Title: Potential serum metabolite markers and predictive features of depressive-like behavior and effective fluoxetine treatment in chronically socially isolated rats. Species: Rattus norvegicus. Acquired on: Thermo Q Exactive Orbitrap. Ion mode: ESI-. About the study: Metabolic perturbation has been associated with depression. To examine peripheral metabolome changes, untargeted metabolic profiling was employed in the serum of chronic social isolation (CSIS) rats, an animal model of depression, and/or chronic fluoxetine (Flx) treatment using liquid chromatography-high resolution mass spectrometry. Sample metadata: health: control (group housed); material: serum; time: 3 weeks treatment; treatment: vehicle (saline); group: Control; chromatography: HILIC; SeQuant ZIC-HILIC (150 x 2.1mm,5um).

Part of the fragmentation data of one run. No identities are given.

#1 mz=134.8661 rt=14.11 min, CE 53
strong (>30%): 75.0090 134.8667
medium (5-30%): 51.0704 72.9930 89.0250

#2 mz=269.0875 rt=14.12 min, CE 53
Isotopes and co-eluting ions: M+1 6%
strong (>30%): 89.0251
medium (5-30%): 65.4355 86.3994 110.0024

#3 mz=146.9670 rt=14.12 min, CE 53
strong (>30%): 61.9882
medium (5-30%): 52.8663 55.6470 89.0252 95.8124 98.8156 102.9498 106.4169 131.7474 133.7960

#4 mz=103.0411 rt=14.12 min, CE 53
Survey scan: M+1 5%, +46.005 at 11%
strong (>30%): 54.0519 62.0544 63.9862 70.9912 74.0247 76.8716 80.9881 83.0032 91.0929 96.1152

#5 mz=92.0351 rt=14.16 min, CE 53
strong (>30%): 92.0352
medium (5-30%): 62.0331 63.0106 65.0587 72.0414 72.9329 72.9369 73.0823 73.0931
weak (<5%): 66.9253

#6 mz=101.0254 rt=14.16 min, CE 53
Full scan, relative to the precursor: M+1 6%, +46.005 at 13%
strong (>30%): 50.0725 59.0137 73.0297 101.0255

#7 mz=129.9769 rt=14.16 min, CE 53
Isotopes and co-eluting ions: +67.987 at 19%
strong (>30%): 54.8458 58.2697 61.9881 83.1104 84.3078 85.2686 96.5684 122.8562

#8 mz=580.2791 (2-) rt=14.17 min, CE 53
strong (>30%): 143.6160 230.9702 292.2523 301.9378 344.1690 371.8605 580.2829 761.8049 880.6948 1056.5796

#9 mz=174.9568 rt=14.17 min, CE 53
strong (>30%): 50.7151 93.6583

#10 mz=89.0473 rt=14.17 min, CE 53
strong (>30%): 71.0139 87.0093

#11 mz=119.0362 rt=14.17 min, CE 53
strong (>30%): 59.0138 62.4656 63.9214 67.3680 70.6333 105.4849

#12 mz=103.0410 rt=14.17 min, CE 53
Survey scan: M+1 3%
strong (>30%): 64.6298 68.5203 85.3276 93.9316

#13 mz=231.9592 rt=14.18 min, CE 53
strong (>30%): 51.5005 71.4134 72.1370 79.8657 80.9657 82.9369 86.7760 137.0130

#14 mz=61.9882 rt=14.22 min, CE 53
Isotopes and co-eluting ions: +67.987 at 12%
strong (>30%): 61.9882

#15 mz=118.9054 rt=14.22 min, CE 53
strong (>30%): 57.6330 67.4297 67.4347 74.3442 91.9775 92.9481 98.1748 105.0118

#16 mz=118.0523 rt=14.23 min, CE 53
strong (>30%): 51.0755 62.3507 66.2383 71.8192 91.9750 106.6553

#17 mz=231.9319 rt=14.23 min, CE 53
strong (>30%): 61.7944 65.6565 80.2718 80.9657 99.9272 139.2433

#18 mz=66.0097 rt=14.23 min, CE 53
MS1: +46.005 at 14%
strong (>30%): 66.0097
medium (5-30%): 50.6171 51.6183

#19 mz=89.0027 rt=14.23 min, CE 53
strong (>30%): 71.0139 87.0093

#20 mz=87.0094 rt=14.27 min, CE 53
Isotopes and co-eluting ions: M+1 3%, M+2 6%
strong (>30%): 87.0094
medium (5-30%): 61.7029 71.6378

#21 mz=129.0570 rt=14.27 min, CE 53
strong (>30%): 58.0157 84.9438 88.9171 94.8861

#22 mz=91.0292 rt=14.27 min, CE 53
strong (>30%): 91.0295
medium (5-30%): 54.7338 54.9689 60.2040 68.4579

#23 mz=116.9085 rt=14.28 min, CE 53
strong (>30%): 61.9373 99.9269
medium (5-30%): 59.9164

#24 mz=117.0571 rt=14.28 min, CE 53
strong (>30%): 54.9454 59.0139 99.9269 117.0579

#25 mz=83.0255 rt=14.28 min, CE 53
strong (>30%): 83.0257
medium (5-30%): 83.0750

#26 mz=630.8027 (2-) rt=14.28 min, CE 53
strong (>30%): 143.5195 259.3200 498.8406 556.4379 559.1965 1055.3463 1109.3892 1147.2704

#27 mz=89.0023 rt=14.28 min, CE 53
strong (>30%): 71.0139 87.0095
medium (5-30%): 72.9930

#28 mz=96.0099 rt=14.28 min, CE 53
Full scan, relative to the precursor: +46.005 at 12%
strong (>30%): 68.0141 79.0960 93.3345 96.0096

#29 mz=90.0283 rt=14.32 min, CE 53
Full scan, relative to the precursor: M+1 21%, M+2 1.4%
strong (>30%): 90.0284
weak (<5%): 53.0154 67.0214 72.8867 78.0217

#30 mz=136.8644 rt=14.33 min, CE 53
strong (>30%): 93.0354 136.8641
medium (5-30%): 61.9052 75.0363

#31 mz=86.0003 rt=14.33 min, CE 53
strong (>30%): 57.8287 72.4326 86.0003
medium (5-30%): 51.0275 51.7465 56.0991 77.0741

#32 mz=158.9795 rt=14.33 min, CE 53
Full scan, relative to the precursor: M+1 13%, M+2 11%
strong (>30%): 54.3990 55.4207 69.8827 74.7691 104.7068 110.4367 116.7115 130.9852

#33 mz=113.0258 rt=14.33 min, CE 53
strong (>30%): 68.9958
medium (5-30%): 53.1382 68.7707 101.8394

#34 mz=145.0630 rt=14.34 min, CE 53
strong (>30%): 52.5250 52.6668 63.7826 66.9862 76.6930 81.9929

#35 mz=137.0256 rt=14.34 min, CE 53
strong (>30%): 93.0354
medium (5-30%): 69.9877 78.9345 129.9719

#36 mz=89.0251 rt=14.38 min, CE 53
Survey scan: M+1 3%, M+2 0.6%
strong (>30%): 89.0251
weak (<5%): 71.0139 87.0094

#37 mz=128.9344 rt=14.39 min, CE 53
strong (>30%): 52.8471 56.2999 62.2803 67.4554 84.9439 89.8162

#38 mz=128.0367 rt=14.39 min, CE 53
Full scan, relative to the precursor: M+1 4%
strong (>30%): 56.9780 95.9351 104.0294 128.0367

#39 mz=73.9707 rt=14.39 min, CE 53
strong (>30%): 51.1279 55.0977 55.4259 57.8949 58.2773 58.6101 59.3262 61.2123 61.8154 71.1431

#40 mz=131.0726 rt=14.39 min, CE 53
strong (>30%): 84.9244 85.0663 86.9487 100.9780 131.0730

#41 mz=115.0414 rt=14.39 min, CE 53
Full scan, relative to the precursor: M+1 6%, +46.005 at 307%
strong (>30%): 51.6370 67.9571 96.3683 97.8714 99.2555 102.1348

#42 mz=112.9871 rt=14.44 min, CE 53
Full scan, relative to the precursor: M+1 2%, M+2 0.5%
strong (>30%): 68.9958
medium (5-30%): 51.7112 52.7182 63.2198 97.8082

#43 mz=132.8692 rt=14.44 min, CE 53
strong (>30%): 132.8692
medium (5-30%): 58.0861 110.9545 119.8777
weak (<5%): 52.9028

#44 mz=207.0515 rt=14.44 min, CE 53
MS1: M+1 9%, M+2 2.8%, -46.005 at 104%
strong (>30%): 51.7385 52.6454 56.9763 58.4507 61.7015 72.4070 106.4839 112.9715 119.3037 125.8376

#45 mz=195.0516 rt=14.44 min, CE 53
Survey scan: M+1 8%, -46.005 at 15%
strong (>30%): 59.0136 75.0090 105.9383 195.0511

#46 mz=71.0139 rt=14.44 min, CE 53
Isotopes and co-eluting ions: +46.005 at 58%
strong (>30%): 54.1905 71.0140

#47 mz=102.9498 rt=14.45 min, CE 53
strong (>30%): 57.0344 59.0136 73.0296

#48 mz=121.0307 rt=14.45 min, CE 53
strong (>30%): 91.9744 121.0307
medium (5-30%): 71.0310 76.1090

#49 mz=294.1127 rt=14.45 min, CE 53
strong (>30%): 79.9578
medium (5-30%): 78.9655 80.9660 244.1783

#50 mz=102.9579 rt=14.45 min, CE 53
strong (>30%): 57.0345 59.0137 73.0298 95.0078
medium (5-30%): 77.0483

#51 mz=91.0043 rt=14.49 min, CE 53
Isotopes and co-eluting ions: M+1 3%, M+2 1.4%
strong (>30%): 54.4683 74.1250

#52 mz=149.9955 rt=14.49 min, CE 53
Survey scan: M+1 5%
strong (>30%): 67.7371 78.2238 129.2930 131.2446 149.9956

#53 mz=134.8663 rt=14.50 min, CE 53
strong (>30%): 134.8666
medium (5-30%): 66.0070 72.9933 75.0089 89.0251

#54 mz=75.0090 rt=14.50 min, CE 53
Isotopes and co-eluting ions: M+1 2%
strong (>30%): 75.0090
medium (5-30%): 53.2961 53.6686 72.9930

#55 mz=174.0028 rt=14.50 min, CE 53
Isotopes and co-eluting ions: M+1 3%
strong (>30%): 61.9882
weak (<5%): 67.8510 82.9571 95.2570

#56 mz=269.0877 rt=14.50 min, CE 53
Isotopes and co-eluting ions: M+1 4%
strong (>30%): 58.9267 89.0251 89.0315 133.8463 147.1374
medium (5-30%): 50.9622

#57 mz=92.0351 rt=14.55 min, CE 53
strong (>30%): 92.0354
medium (5-30%): 54.5508 62.2469 63.8231 65.0470 83.8701

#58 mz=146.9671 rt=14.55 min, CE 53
strong (>30%): 61.9883
medium (5-30%): 87.9259 89.0251 102.9499
weak (<5%): 61.9606 67.0846

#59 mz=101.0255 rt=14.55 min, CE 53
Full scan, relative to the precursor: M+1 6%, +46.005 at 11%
strong (>30%): 59.0138 63.5331 69.6887 71.7149 73.0297 74.2204 99.3698

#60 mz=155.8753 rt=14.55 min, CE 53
strong (>30%): 57.9756
medium (5-30%): 51.4044 52.7109 70.4895 71.2197 72.6813 95.7438 127.9388 131.5448 155.8755
